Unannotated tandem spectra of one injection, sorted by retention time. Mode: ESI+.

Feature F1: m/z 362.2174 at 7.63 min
mz=97.088 h=12
mz=99.111 h=29
mz=101.088 h=14
mz=111.020 h=7
mz=113.139 h=10
mz=115.118 h=10
mz=123.097 h=13
mz=141.044 h=4
mz=157.062 h=13
mz=232.208 h=5
mz=250.298 h=4
mz=275.205 h=5
mz=287.283 h=5
mz=295.295 h=4
mz=299.068 h=5
mz=302.229 h=6
mz=317.300 h=7
mz=326.261 h=5
mz=327.164 h=8
mz=343.294 h=4
mz=344.283 h=30
mz=345.240 h=100

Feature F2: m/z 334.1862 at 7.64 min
mz=97.069 h=30
mz=99.116 h=16
mz=101.110 h=18
mz=109.113 h=18
mz=111.133 h=15
mz=113.055 h=18
mz=115.111 h=20
mz=123.153 h=10
mz=131.108 h=7
mz=149.165 h=17
mz=155.201 h=8
mz=157.102 h=17
mz=167.135 h=16
mz=171.113 h=24
mz=215.129 h=11
mz=257.168 h=8
mz=274.298 h=17
mz=298.246 h=13
mz=299.205 h=16
mz=306.255 h=11
mz=316.184 h=52
mz=317.173 h=100

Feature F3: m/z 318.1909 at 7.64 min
mz=95.085 h=6
mz=97.065 h=44
mz=99.044 h=100
mz=101.060 h=13
mz=109.064 h=8
mz=111.044 h=4
mz=111.080 h=6
mz=113.060 h=10
mz=115.075 h=32
mz=121.101 h=3
mz=123.080 h=10
mz=125.060 h=6
mz=127.076 h=6
mz=137.096 h=6
mz=141.091 h=7
mz=143.071 h=4
mz=145.050 h=6
mz=157.086 h=40
mz=167.106 h=5
mz=169.087 h=4
mz=203.093 h=4
mz=318.187 h=4

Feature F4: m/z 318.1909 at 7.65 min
mz=95.111 h=4
mz=97.058 h=13
mz=99.109 h=20
mz=101.065 h=7
mz=109.053 h=6
mz=113.104 h=8
mz=115.157 h=7
mz=123.146 h=4
mz=125.072 h=5
mz=127.145 h=5
mz=141.153 h=4
mz=143.151 h=3
mz=157.042 h=39
mz=165.151 h=4
mz=169.122 h=12
mz=183.220 h=3
mz=187.203 h=3
mz=241.259 h=3
mz=243.177 h=7
mz=283.189 h=6
mz=300.248 h=14
mz=301.148 h=100

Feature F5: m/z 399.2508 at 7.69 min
mz=199.063 h=16
mz=299.151 h=100
mz=299.821 h=3
mz=339.177 h=2
mz=381.266 h=8

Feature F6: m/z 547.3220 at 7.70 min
mz=123.001 h=4
mz=343.255 h=5
mz=347.110 h=5
mz=379.271 h=4
mz=403.256 h=5
mz=417.207 h=17
mz=447.379 h=4
mz=459.299 h=15
mz=471.393 h=5
mz=473.322 h=7
mz=485.419 h=5
mz=487.263 h=15
mz=489.326 h=12
mz=501.533 h=8
mz=503.413 h=9
mz=511.503 h=10
mz=512.405 h=8
mz=515.448 h=5
mz=528.486 h=11
mz=529.408 h=100
mz=530.308 h=60
mz=538.458 h=11

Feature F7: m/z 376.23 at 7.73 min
mz=95.118 h=5
mz=97.069 h=15
mz=99.040 h=42
mz=109.069 h=6
mz=111.052 h=7
mz=113.143 h=9
mz=115.136 h=8
mz=123.070 h=6
mz=125.134 h=5
mz=141.097 h=6
mz=157.070 h=59
mz=169.069 h=9
mz=171.059 h=5
mz=246.251 h=6
mz=299.185 h=12
mz=316.231 h=13
mz=317.220 h=5
mz=325.226 h=5
mz=341.165 h=34
mz=357.419 h=8
mz=358.337 h=34
mz=359.177 h=100

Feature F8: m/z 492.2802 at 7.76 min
mz=111.081 h=8
mz=113.089 h=13
mz=123.026 h=16
mz=127.082 h=8
mz=131.104 h=8
mz=157.156 h=11
mz=171.029 h=13
mz=362.222 h=38
mz=403.448 h=12
mz=404.350 h=11
mz=415.202 h=7
mz=432.236 h=40
mz=434.299 h=16
mz=445.183 h=7
mz=447.424 h=17
mz=448.457 h=9
mz=456.421 h=11
mz=457.294 h=25
mz=473.525 h=31
mz=474.452 h=100
mz=475.284 h=75
mz=483.654 h=13

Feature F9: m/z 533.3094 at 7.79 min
mz=255.185 h=5
mz=271.297 h=5
mz=331.344 h=5
mz=343.341 h=9
mz=345.248 h=6
mz=403.134 h=25
mz=433.370 h=11
mz=445.431 h=12
mz=457.354 h=7
mz=459.243 h=7
mz=471.434 h=5
mz=472.756 h=7
mz=473.530 h=33
mz=474.722 h=7
mz=475.351 h=17
mz=497.466 h=15
mz=498.465 h=11
mz=514.600 h=10
mz=515.408 h=100
mz=516.364 h=35
mz=521.945 h=5
mz=524.865 h=32

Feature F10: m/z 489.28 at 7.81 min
mz=123.139 h=2
mz=179.169 h=2
mz=317.063 h=2
mz=359.165 h=7
mz=377.134 h=2
mz=401.312 h=9
mz=412.382 h=2
mz=413.219 h=2
mz=415.255 h=3
mz=427.370 h=4
mz=429.307 h=9
mz=431.291 h=8
mz=433.232 h=2
mz=443.367 h=4
mz=445.381 h=3
mz=453.345 h=5
mz=454.294 h=5
mz=471.292 h=49
mz=472.297 h=22
mz=480.781 h=27
mz=481.408 h=4
mz=489.277 h=100

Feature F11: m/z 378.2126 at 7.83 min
mz=95.105 h=19
mz=97.128 h=30
mz=99.035 h=42
mz=101.086 h=21
mz=109.116 h=10
mz=111.113 h=26
mz=113.056 h=27
mz=115.134 h=30
mz=123.105 h=22
mz=141.099 h=27
mz=142.109 h=19
mz=155.089 h=13
mz=157.057 h=35
mz=195.208 h=20
mz=231.097 h=15
mz=248.179 h=28
mz=318.177 h=22
mz=343.197 h=17
mz=350.275 h=10
mz=359.395 h=22
mz=360.267 h=100
mz=361.131 h=73

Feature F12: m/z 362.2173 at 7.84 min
mz=99.025 h=18
mz=110.944 h=4
mz=113.073 h=12
mz=115.035 h=8
mz=141.136 h=5
mz=157.091 h=11
mz=181.183 h=4
mz=191.169 h=4
mz=215.115 h=4
mz=232.222 h=4
mz=243.283 h=5
mz=255.144 h=4
mz=285.259 h=4
mz=295.250 h=5
mz=302.206 h=10
mz=304.230 h=4
mz=317.388 h=4
mz=326.361 h=4
mz=327.199 h=9
mz=334.184 h=5
mz=344.248 h=35
mz=345.181 h=100

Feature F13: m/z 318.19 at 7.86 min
mz=97.041 h=15
mz=99.017 h=19
mz=101.052 h=7
mz=109.134 h=7
mz=111.018 h=4
mz=113.055 h=6
mz=115.096 h=7
mz=123.106 h=6
mz=125.031 h=5
mz=127.050 h=4
mz=141.155 h=4
mz=143.053 h=4
mz=155.131 h=4
mz=157.111 h=36
mz=165.124 h=4
mz=169.055 h=11
mz=171.132 h=4
mz=183.204 h=5
mz=243.085 h=5
mz=283.085 h=12
mz=300.266 h=12
mz=301.132 h=100

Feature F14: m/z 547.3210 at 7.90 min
mz=361.171 h=4
mz=373.221 h=4
mz=405.264 h=5
mz=415.247 h=5
mz=417.311 h=17
mz=443.311 h=4
mz=445.277 h=4
mz=447.291 h=7
mz=459.249 h=14
mz=473.318 h=5
mz=475.261 h=4
mz=485.293 h=6
mz=487.205 h=21
mz=489.296 h=7
mz=500.865 h=5
mz=501.527 h=6
mz=503.337 h=8
mz=511.323 h=8
mz=512.373 h=8
mz=529.264 h=100
mz=530.302 h=59
mz=538.281 h=4

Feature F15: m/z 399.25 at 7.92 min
mz=199.051 h=14
mz=299.163 h=100
mz=353.271 h=2
mz=381.263 h=8
mz=399.244 h=13

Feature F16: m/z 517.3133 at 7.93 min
mz=97.065 h=39
mz=109.102 h=54
mz=113.061 h=36
mz=123.042 h=66
mz=123.080 h=76
mz=137.058 h=52
mz=148.886 h=39
mz=181.084 h=63
mz=195.101 h=68
mz=197.079 h=40
mz=243.994 h=34
mz=245.173 h=47
mz=255.121 h=100
mz=294.289 h=35
mz=345.733 h=36
mz=360.813 h=35
mz=438.839 h=33
mz=481.310 h=43

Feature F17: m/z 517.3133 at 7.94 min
mz=195.177 h=7
mz=253.217 h=8
mz=255.093 h=12
mz=311.184 h=9
mz=327.219 h=11
mz=329.227 h=8
mz=385.232 h=11
mz=387.263 h=17
mz=403.289 h=8
mz=413.339 h=8
mz=429.352 h=16
mz=441.339 h=9
mz=443.264 h=9
mz=457.206 h=29
mz=459.315 h=28
mz=471.320 h=8
mz=473.206 h=7
mz=481.374 h=15
mz=482.282 h=8
mz=498.501 h=10
mz=499.373 h=100
mz=500.282 h=62

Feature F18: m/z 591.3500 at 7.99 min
mz=289.096 h=6
mz=347.183 h=9
mz=363.337 h=6
mz=403.287 h=8
mz=405.323 h=8
mz=419.346 h=8
mz=461.376 h=37
mz=477.280 h=6
mz=491.441 h=7
mz=503.490 h=13
mz=515.453 h=6
mz=517.386 h=9
mz=529.472 h=6
mz=531.425 h=30
mz=533.289 h=25
mz=545.703 h=8
mz=547.308 h=8
mz=555.387 h=14
mz=556.404 h=9
mz=573.325 h=100
mz=574.409 h=49
mz=582.541 h=7

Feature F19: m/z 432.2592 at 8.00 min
mz=113.138 h=4
mz=123.116 h=7
mz=127.171 h=6
mz=205.204 h=6
mz=275.119 h=4
mz=303.252 h=10
mz=320.994 h=7
mz=322.855 h=5
mz=345.150 h=8
mz=356.192 h=5
mz=357.212 h=5
mz=359.371 h=6
mz=373.195 h=16
mz=375.368 h=13
mz=382.360 h=6
mz=387.265 h=9
mz=389.296 h=6
mz=397.299 h=10
mz=398.201 h=6
mz=405.275 h=5
mz=415.293 h=100
mz=416.250 h=72

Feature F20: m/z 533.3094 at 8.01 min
mz=255.057 h=8
mz=329.170 h=6
mz=385.223 h=5
mz=387.352 h=6
mz=401.223 h=7
mz=403.252 h=23
mz=419.102 h=11
mz=433.324 h=6
mz=445.178 h=18
mz=459.215 h=10
mz=471.416 h=10
mz=473.222 h=39
mz=475.127 h=29
mz=487.324 h=12
mz=489.294 h=15
mz=497.394 h=12
mz=498.245 h=15
mz=515.306 h=100
mz=516.297 h=45
mz=524.808 h=38
mz=525.436 h=7
mz=527.831 h=5

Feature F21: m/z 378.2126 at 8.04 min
mz=88.976 h=11
mz=95.033 h=14
mz=97.082 h=36
mz=99.036 h=38
mz=101.033 h=28
mz=111.145 h=21
mz=113.123 h=24
mz=115.058 h=50
mz=123.155 h=21
mz=131.133 h=13
mz=137.135 h=9
mz=141.059 h=21
mz=155.129 h=10
mz=157.167 h=40
mz=159.150 h=10
mz=171.180 h=13
mz=248.201 h=22
mz=334.172 h=11
mz=342.368 h=16
mz=343.273 h=35
mz=360.271 h=100
mz=361.220 h=78

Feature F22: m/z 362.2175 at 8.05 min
mz=95.131 h=6
mz=97.123 h=12
mz=99.126 h=17
mz=101.066 h=8
mz=111.112 h=8
mz=113.103 h=16
mz=115.130 h=9
mz=123.158 h=8
mz=137.125 h=4
mz=139.090 h=5
mz=141.077 h=5
mz=157.074 h=10
mz=181.054 h=4
mz=215.188 h=6
mz=232.152 h=6
mz=285.124 h=4
mz=302.144 h=9
mz=320.051 h=4
mz=326.238 h=6
mz=327.166 h=8
mz=344.265 h=22
mz=345.164 h=100

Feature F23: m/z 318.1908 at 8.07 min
mz=97.068 h=10
mz=99.049 h=17
mz=111.037 h=5
mz=113.139 h=6
mz=115.147 h=7
mz=123.058 h=5
mz=125.121 h=4
mz=127.025 h=5
mz=141.170 h=6
mz=142.986 h=3
mz=155.145 h=4
mz=157.065 h=38
mz=165.122 h=3
mz=169.045 h=9
mz=183.098 h=3
mz=187.162 h=4
mz=203.017 h=4
mz=241.172 h=3
mz=243.092 h=8
mz=283.192 h=11
mz=300.071 h=12
mz=301.087 h=100

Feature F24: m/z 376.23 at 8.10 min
mz=97.057 h=12
mz=99.010 h=37
mz=101.006 h=6
mz=109.130 h=5
mz=111.033 h=4
mz=113.099 h=11
mz=115.105 h=8
mz=123.076 h=6
mz=125.161 h=6
mz=141.054 h=8
mz=157.020 h=49
mz=169.055 h=8
mz=181.143 h=5
mz=183.180 h=4
mz=271.143 h=5
mz=299.296 h=9
mz=316.241 h=8
mz=331.378 h=6
mz=341.116 h=34
mz=357.343 h=5
mz=358.346 h=31
mz=359.157 h=100

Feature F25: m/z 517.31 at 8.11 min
mz=91.981 h=30
mz=101.058 h=31
mz=109.101 h=53
mz=114.096 h=29
mz=123.042 h=62
mz=123.081 h=65
mz=123.117 h=44
mz=137.057 h=68
mz=166.995 h=36
mz=170.091 h=26
mz=181.084 h=100
mz=183.064 h=44
mz=195.100 h=49
mz=197.078 h=48
mz=255.122 h=71
mz=273.898 h=37
mz=327.180 h=52
mz=387.194 h=36
mz=417.833 h=35
mz=455.828 h=30
mz=505.936 h=41

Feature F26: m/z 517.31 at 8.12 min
mz=195.081 h=9
mz=255.103 h=12
mz=271.152 h=11
mz=311.218 h=10
mz=327.297 h=9
mz=329.199 h=13
mz=359.279 h=9
mz=385.266 h=11
mz=387.287 h=32
mz=429.382 h=14
mz=441.287 h=14
mz=455.391 h=9
mz=457.224 h=35
mz=459.236 h=25
mz=471.248 h=12
mz=473.281 h=18
mz=481.284 h=14
mz=482.244 h=24
mz=498.507 h=17
mz=499.364 h=100
mz=500.255 h=71
mz=508.800 h=9

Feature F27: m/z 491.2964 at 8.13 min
mz=111.090 h=13
mz=113.128 h=12
mz=123.136 h=19
mz=139.172 h=12
mz=153.167 h=10
mz=157.092 h=18
mz=248.161 h=10
mz=361.347 h=9
mz=362.339 h=31
mz=404.260 h=9
mz=415.341 h=10
mz=432.308 h=36
mz=433.297 h=12
mz=434.352 h=11
mz=441.358 h=16
mz=447.452 h=12
mz=456.682 h=10
mz=457.346 h=30
mz=473.546 h=45
mz=474.417 h=100
mz=475.261 h=90
mz=483.716 h=17

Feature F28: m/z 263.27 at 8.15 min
mz=123.126 h=2
mz=132.123 h=100
mz=203.179 h=2
mz=205.162 h=2
mz=217.215 h=3
mz=221.228 h=2
mz=227.147 h=3
mz=235.177 h=3
mz=245.189 h=34
mz=246.211 h=2

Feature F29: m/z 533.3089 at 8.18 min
mz=123.139 h=6
mz=255.142 h=7
mz=345.185 h=6
mz=403.123 h=20
mz=415.237 h=6
mz=419.252 h=5
mz=445.383 h=11
mz=457.423 h=9
mz=459.398 h=8
mz=471.463 h=6
mz=473.201 h=28
mz=473.993 h=10
mz=475.239 h=20
mz=487.460 h=9
mz=489.310 h=6
mz=497.516 h=13
mz=498.351 h=15
mz=514.587 h=7
mz=515.394 h=100
mz=516.361 h=36
mz=524.852 h=30
mz=527.465 h=6

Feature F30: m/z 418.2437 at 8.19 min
mz=123.051 h=8
mz=127.103 h=6
mz=261.230 h=5
mz=275.177 h=10
mz=289.269 h=8
mz=307.198 h=5
mz=319.172 h=4
mz=331.253 h=12
mz=342.102 h=6
mz=345.166 h=5
mz=359.159 h=19
mz=361.209 h=17
mz=363.146 h=18
mz=373.135 h=11
mz=375.272 h=8
mz=377.294 h=7
mz=383.233 h=11
mz=384.297 h=5
mz=391.278 h=6
mz=400.694 h=17
mz=401.335 h=100
mz=402.201 h=31

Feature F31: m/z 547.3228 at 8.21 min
mz=341.261 h=5
mz=361.234 h=6
mz=374.293 h=6
mz=417.294 h=26
mz=443.260 h=5
mz=447.265 h=4
mz=459.396 h=15
mz=471.385 h=6
mz=473.419 h=6
mz=483.539 h=4
mz=485.399 h=7
mz=487.269 h=26
mz=489.383 h=14
mz=501.476 h=11
mz=503.064 h=10
mz=511.386 h=14
mz=512.327 h=10
mz=529.333 h=100
mz=530.297 h=52
mz=536.385 h=6
mz=538.429 h=7
mz=539.127 h=8

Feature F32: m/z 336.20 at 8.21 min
mz=95.085 h=48
mz=97.065 h=68
mz=101.059 h=60
mz=120.130 h=41
mz=131.070 h=61
mz=135.070 h=34
mz=162.087 h=30
mz=162.130 h=42
mz=164.106 h=54
mz=177.115 h=33
mz=187.240 h=36
mz=204.139 h=49
mz=222.148 h=44
mz=239.122 h=37
mz=318.207 h=100
mz=318.246 h=76

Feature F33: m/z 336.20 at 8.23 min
mz=83.101 h=4
mz=95.119 h=7
mz=99.096 h=9
mz=111.140 h=7
mz=113.107 h=4
mz=115.060 h=10
mz=123.155 h=11
mz=131.115 h=5
mz=135.132 h=4
mz=164.157 h=5
mz=181.875 h=5
mz=210.203 h=4
mz=248.121 h=7
mz=262.220 h=7
mz=272.718 h=4
mz=276.310 h=15
mz=278.284 h=5
mz=290.172 h=8
mz=300.220 h=17
mz=301.250 h=7
mz=318.199 h=100
mz=319.257 h=47

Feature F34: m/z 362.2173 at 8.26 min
mz=93.125 h=4
mz=95.076 h=10
mz=97.027 h=16
mz=99.052 h=13
mz=101.082 h=15
mz=109.089 h=5
mz=111.108 h=10
mz=113.012 h=18
mz=115.020 h=9
mz=123.134 h=6
mz=137.055 h=4
mz=141.169 h=4
mz=157.118 h=14
mz=181.206 h=5
mz=227.031 h=5
mz=232.158 h=7
mz=295.167 h=4
mz=302.279 h=10
mz=306.227 h=5
mz=327.138 h=12
mz=344.222 h=35
mz=345.205 h=100

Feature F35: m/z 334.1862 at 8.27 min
mz=97.076 h=31
mz=98.996 h=29
mz=101.086 h=29
mz=109.036 h=15
mz=111.052 h=11
mz=113.000 h=31
mz=115.057 h=22
mz=123.138 h=12
mz=141.056 h=8
mz=149.050 h=19
mz=156.997 h=18
mz=167.065 h=12
mz=169.014 h=30
mz=171.151 h=24
mz=204.130 h=9
mz=215.231 h=11
mz=274.212 h=10
mz=276.295 h=9
mz=288.306 h=11
mz=299.199 h=16
mz=316.142 h=67
mz=317.130 h=100

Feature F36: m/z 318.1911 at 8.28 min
mz=95.097 h=5
mz=97.073 h=13
mz=99.053 h=20
mz=101.067 h=7
mz=109.125 h=8
mz=113.149 h=9
mz=115.148 h=7
mz=123.163 h=4
mz=125.056 h=7
mz=127.043 h=6
mz=141.158 h=4
mz=155.144 h=4
mz=157.056 h=36
mz=169.141 h=8
mz=171.139 h=4
mz=183.076 h=4
mz=187.137 h=4
mz=203.087 h=4
mz=243.066 h=8
mz=283.252 h=7
mz=300.093 h=13
mz=301.134 h=100

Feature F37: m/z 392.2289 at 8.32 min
mz=97.115 h=21
mz=99.068 h=27
mz=109.103 h=8
mz=111.150 h=10
mz=115.030 h=17
mz=127.138 h=11
mz=149.038 h=23
mz=150.147 h=9
mz=157.131 h=29
mz=171.213 h=10
mz=262.216 h=14
mz=279.087 h=14
mz=280.234 h=21
mz=329.277 h=11
mz=332.231 h=18
mz=341.202 h=9
mz=346.366 h=9
mz=356.346 h=10
mz=357.181 h=28
mz=373.371 h=15
mz=374.362 h=100
mz=375.219 h=98

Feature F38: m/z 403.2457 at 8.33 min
mz=283.263 h=100
mz=284.267 h=25

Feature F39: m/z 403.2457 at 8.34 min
mz=123.157 h=3
mz=197.165 h=3
mz=255.207 h=3
mz=269.166 h=3
mz=271.194 h=3
mz=273.156 h=4
mz=283.304 h=100
mz=284.350 h=35
mz=329.120 h=43
mz=343.168 h=6
mz=345.228 h=4
mz=347.265 h=2
mz=361.339 h=5
mz=367.426 h=6
mz=368.310 h=2
mz=375.390 h=3
mz=385.236 h=33
mz=386.216 h=20

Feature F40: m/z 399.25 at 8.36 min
mz=199.040 h=14
mz=299.146 h=100
mz=339.161 h=2
mz=353.238 h=2
mz=381.220 h=9
mz=399.255 h=11

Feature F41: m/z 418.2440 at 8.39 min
mz=123.139 h=8
mz=127.078 h=6
mz=177.097 h=5
mz=233.125 h=5
mz=265.163 h=4
mz=275.191 h=8
mz=276.926 h=5
mz=281.332 h=4
mz=289.155 h=6
mz=305.143 h=5
mz=319.153 h=6
mz=331.320 h=10
mz=342.172 h=5
mz=345.311 h=4
mz=359.239 h=20
mz=361.224 h=9
mz=363.179 h=15
mz=373.386 h=10
mz=383.215 h=12
mz=384.223 h=7
mz=401.288 h=100
mz=402.197 h=28

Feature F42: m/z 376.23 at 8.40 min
mz=97.061 h=13
mz=99.020 h=38
mz=101.117 h=5
mz=109.024 h=7
mz=111.011 h=9
mz=113.026 h=13
mz=115.034 h=6
mz=123.083 h=6
mz=124.988 h=4
mz=137.092 h=5
mz=157.074 h=54
mz=169.090 h=10
mz=171.109 h=5
mz=229.146 h=4
mz=299.119 h=7
mz=301.246 h=5
mz=316.135 h=13
mz=317.115 h=6
mz=325.261 h=4
mz=341.163 h=37
mz=358.261 h=26
mz=359.152 h=100

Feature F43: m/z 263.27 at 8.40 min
mz=104.992 h=10
mz=109.101 h=4
mz=121.101 h=3
mz=123.081 h=4
mz=123.117 h=3
mz=132.138 h=100
mz=137.096 h=4
mz=151.075 h=2
mz=175.112 h=3
mz=203.107 h=4
mz=205.085 h=2
mz=217.122 h=3
mz=217.159 h=4
mz=221.117 h=2
mz=227.143 h=3
mz=245.117 h=5
mz=245.153 h=10
mz=245.191 h=4
mz=245.227 h=5

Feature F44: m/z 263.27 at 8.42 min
mz=123.120 h=3
mz=132.143 h=100
mz=146.109 h=3
mz=203.137 h=3
mz=217.111 h=3
mz=221.132 h=2
mz=227.152 h=2
mz=235.191 h=2
mz=245.172 h=31
mz=245.995 h=2

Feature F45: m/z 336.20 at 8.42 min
mz=123.080 h=52
mz=131.070 h=46
mz=138.091 h=54
mz=164.108 h=40
mz=183.019 h=37
mz=222.149 h=46
mz=318.207 h=100
mz=318.242 h=53

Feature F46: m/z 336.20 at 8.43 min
mz=97.097 h=2
mz=99.118 h=3
mz=113.049 h=3
mz=124.154 h=2
mz=131.112 h=3
mz=141.118 h=3
mz=164.131 h=3
mz=222.229 h=4
mz=248.176 h=5
mz=276.221 h=7
mz=277.161 h=4
mz=278.265 h=6
mz=285.195 h=3
mz=290.360 h=4
mz=292.081 h=3
mz=293.163 h=2
mz=300.129 h=4
mz=301.206 h=7
mz=308.279 h=3
mz=318.172 h=47
mz=319.134 h=21
mz=336.199 h=100

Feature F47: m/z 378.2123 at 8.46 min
mz=95.090 h=16
mz=97.100 h=45
mz=99.067 h=59
mz=101.079 h=21
mz=111.103 h=30
mz=113.100 h=28
mz=115.134 h=41
mz=123.041 h=24
mz=131.133 h=11
mz=141.140 h=42
mz=142.132 h=16
mz=157.161 h=52
mz=159.080 h=11
mz=171.153 h=17
mz=248.248 h=33
mz=290.073 h=17
mz=311.197 h=11
mz=318.231 h=18
mz=342.325 h=12
mz=343.231 h=23
mz=360.236 h=100
mz=361.189 h=88

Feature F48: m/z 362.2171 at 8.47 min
mz=95.026 h=6
mz=97.085 h=16
mz=99.005 h=23
mz=101.113 h=10
mz=109.096 h=5
mz=111.096 h=7
mz=113.147 h=15
mz=115.088 h=10
mz=123.118 h=9
mz=137.029 h=5
mz=141.109 h=4
mz=157.039 h=15
mz=181.194 h=5
mz=215.164 h=4
mz=232.217 h=4
mz=271.094 h=4
mz=299.317 h=5
mz=302.270 h=7
mz=326.403 h=5
mz=327.251 h=10
mz=344.314 h=31
mz=345.171 h=100

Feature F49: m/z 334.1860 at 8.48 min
mz=99.137 h=25
mz=109.128 h=15
mz=111.064 h=13
mz=113.115 h=23
mz=115.143 h=20
mz=122.985 h=14
mz=124.977 h=9
mz=149.081 h=28
mz=157.156 h=24
mz=167.080 h=17
mz=169.192 h=29
mz=171.131 h=32
mz=187.137 h=10
mz=203.831 h=9
mz=215.236 h=8
mz=257.228 h=11
mz=274.058 h=16
mz=298.352 h=13
mz=299.172 h=21
mz=306.341 h=11
mz=316.249 h=75
mz=317.143 h=100

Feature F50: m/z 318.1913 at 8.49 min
mz=97.094 h=14
mz=99.034 h=22
mz=101.069 h=6
mz=109.063 h=8
mz=111.057 h=4
mz=113.030 h=8
mz=115.045 h=8
mz=123.066 h=5
mz=125.081 h=5
mz=127.084 h=5
mz=137.165 h=3
mz=141.148 h=5
mz=155.123 h=6
mz=156.998 h=32
mz=165.184 h=3
mz=169.103 h=12
mz=171.176 h=4
mz=183.128 h=4
mz=241.149 h=4
mz=243.174 h=7
mz=283.149 h=10
mz=301.161 h=100

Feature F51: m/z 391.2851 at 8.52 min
mz=99.043 h=24
mz=109.077 h=8
mz=111.086 h=9
mz=113.151 h=25
mz=123.151 h=14
mz=127.094 h=7
mz=149.098 h=17
mz=156.973 h=26
mz=171.189 h=8
mz=187.185 h=6
mz=227.152 h=7
mz=262.137 h=12
mz=280.195 h=22
mz=329.122 h=11
mz=332.373 h=9
mz=333.310 h=7
mz=341.210 h=7
mz=356.255 h=7
mz=357.245 h=27
mz=374.314 h=83
mz=375.243 h=100
mz=384.278 h=7

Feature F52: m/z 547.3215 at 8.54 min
mz=211.226 h=4
mz=373.319 h=5
mz=415.249 h=7
mz=417.184 h=28
mz=433.330 h=4
mz=443.257 h=5
mz=449.464 h=5
mz=459.370 h=13
mz=470.355 h=5
mz=471.205 h=4
mz=473.192 h=4
mz=485.427 h=5
mz=487.120 h=23
mz=489.303 h=15
mz=501.217 h=11
mz=503.441 h=9
mz=511.394 h=6
mz=512.314 h=14
mz=528.370 h=9
mz=529.407 h=100
mz=530.321 h=55
mz=538.562 h=8

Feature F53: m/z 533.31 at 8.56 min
mz=343.237 h=7
mz=347.198 h=7
mz=361.202 h=7
mz=403.224 h=17
mz=405.281 h=8
mz=415.747 h=13
mz=433.230 h=9
mz=445.325 h=14
mz=457.279 h=8
mz=471.436 h=8
mz=473.538 h=47
mz=474.816 h=19
mz=475.428 h=11
mz=487.277 h=8
mz=492.805 h=10
mz=497.331 h=12
mz=498.286 h=11
mz=515.250 h=100
mz=516.314 h=32
mz=521.939 h=7
mz=524.772 h=52
mz=525.407 h=11

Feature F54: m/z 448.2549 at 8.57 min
mz=97.038 h=14
mz=99.101 h=20
mz=109.082 h=12
mz=113.147 h=13
mz=115.060 h=14
mz=123.086 h=12
mz=125.140 h=7
mz=142.120 h=11
mz=157.141 h=12
mz=169.092 h=16
mz=187.015 h=7
mz=289.148 h=17
mz=290.184 h=20
mz=308.316 h=8
mz=318.211 h=28
mz=371.178 h=7
mz=397.372 h=7
mz=403.336 h=8
mz=413.089 h=27
mz=430.151 h=52
mz=431.256 h=100
mz=439.804 h=11

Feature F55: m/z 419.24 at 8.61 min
mz=335.832 h=3
mz=359.829 h=3
mz=360.839 h=100
mz=419.244 h=11

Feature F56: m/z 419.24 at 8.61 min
mz=123.040 h=6
mz=127.155 h=4
mz=149.064 h=4
mz=163.159 h=4
mz=251.296 h=4
mz=275.249 h=7
mz=319.212 h=5
mz=331.233 h=9
mz=343.101 h=4
mz=345.213 h=7
mz=357.392 h=4
mz=359.267 h=13
mz=361.039 h=19
mz=361.951 h=5
mz=363.150 h=23
mz=373.344 h=14
mz=375.216 h=5
mz=383.366 h=10
mz=384.304 h=5
mz=401.287 h=100
mz=402.218 h=27
mz=408.364 h=4

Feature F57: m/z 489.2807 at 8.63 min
mz=123.161 h=5
mz=219.151 h=5
mz=317.384 h=7
mz=341.182 h=6
mz=343.222 h=5
mz=357.300 h=5
mz=359.222 h=16
mz=375.302 h=5
mz=377.226 h=9
mz=401.330 h=16
mz=413.267 h=5
mz=429.315 h=21
mz=431.247 h=14
mz=433.226 h=6
mz=445.351 h=8
mz=453.377 h=13
mz=454.309 h=10
mz=461.343 h=7
mz=471.317 h=100
mz=472.250 h=45
mz=480.802 h=64
mz=483.540 h=6

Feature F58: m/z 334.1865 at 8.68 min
mz=97.037 h=36
mz=101.137 h=30
mz=109.119 h=17
mz=111.070 h=9
mz=113.063 h=14
mz=115.082 h=32
mz=123.091 h=23
mz=143.000 h=8
mz=149.106 h=16
mz=157.089 h=21
mz=167.087 h=16
mz=169.035 h=23
mz=171.084 h=33
mz=187.170 h=10
mz=204.197 h=15
mz=215.208 h=9
mz=257.259 h=7
mz=271.143 h=7
mz=274.214 h=10
mz=299.306 h=10
mz=316.211 h=59
mz=317.135 h=100

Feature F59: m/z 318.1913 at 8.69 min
mz=95.068 h=4
mz=99.074 h=17
mz=101.069 h=6
mz=109.093 h=7
mz=111.075 h=3
mz=113.054 h=6
mz=115.152 h=8
mz=123.114 h=5
mz=125.160 h=4
mz=127.048 h=6
mz=141.147 h=6
mz=153.195 h=3
mz=155.100 h=3
mz=157.079 h=37
mz=165.149 h=4
mz=169.073 h=9
mz=212.991 h=2
mz=243.111 h=5
mz=255.170 h=3
mz=283.211 h=11
mz=300.375 h=13
mz=301.174 h=100

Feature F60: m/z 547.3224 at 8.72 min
mz=317.368 h=6
mz=345.203 h=6
mz=403.377 h=5
mz=417.287 h=29
mz=419.248 h=5
mz=429.148 h=5
mz=433.246 h=6
mz=447.301 h=5
mz=459.324 h=13
mz=471.305 h=7
mz=473.366 h=10
mz=485.393 h=9
mz=486.736 h=9
mz=487.437 h=17
mz=489.173 h=14
mz=503.407 h=13
mz=511.350 h=10
mz=512.390 h=11
mz=528.706 h=19
mz=529.424 h=100
mz=530.358 h=55
mz=538.542 h=9

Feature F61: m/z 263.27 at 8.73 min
mz=104.992 h=11
mz=109.101 h=3
mz=113.060 h=3
mz=121.101 h=3
mz=123.080 h=4
mz=123.117 h=3
mz=132.138 h=100
mz=137.096 h=4
mz=175.112 h=2
mz=203.107 h=3
mz=217.122 h=3
mz=217.159 h=4
mz=221.117 h=3
mz=245.117 h=5
mz=245.154 h=9
mz=245.190 h=4
mz=245.227 h=5

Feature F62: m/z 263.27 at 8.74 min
mz=123.114 h=2
mz=132.096 h=100
mz=203.180 h=2
mz=205.047 h=4
mz=217.179 h=4
mz=221.147 h=3
mz=227.207 h=3
mz=245.183 h=34
mz=246.144 h=3

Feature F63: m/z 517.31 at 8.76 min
mz=123.133 h=7
mz=211.078 h=7
mz=255.173 h=10
mz=269.185 h=8
mz=311.013 h=12
mz=327.275 h=12
mz=385.217 h=14
mz=387.209 h=26
mz=405.447 h=7
mz=429.238 h=24
mz=441.330 h=11
mz=443.346 h=15
mz=457.416 h=50
mz=459.231 h=25
mz=471.493 h=10
mz=473.327 h=16
mz=481.413 h=17
mz=482.313 h=7
mz=498.753 h=7
mz=499.392 h=100
mz=500.311 h=48
mz=508.813 h=8

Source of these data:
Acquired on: LTQ Velos ETD
Study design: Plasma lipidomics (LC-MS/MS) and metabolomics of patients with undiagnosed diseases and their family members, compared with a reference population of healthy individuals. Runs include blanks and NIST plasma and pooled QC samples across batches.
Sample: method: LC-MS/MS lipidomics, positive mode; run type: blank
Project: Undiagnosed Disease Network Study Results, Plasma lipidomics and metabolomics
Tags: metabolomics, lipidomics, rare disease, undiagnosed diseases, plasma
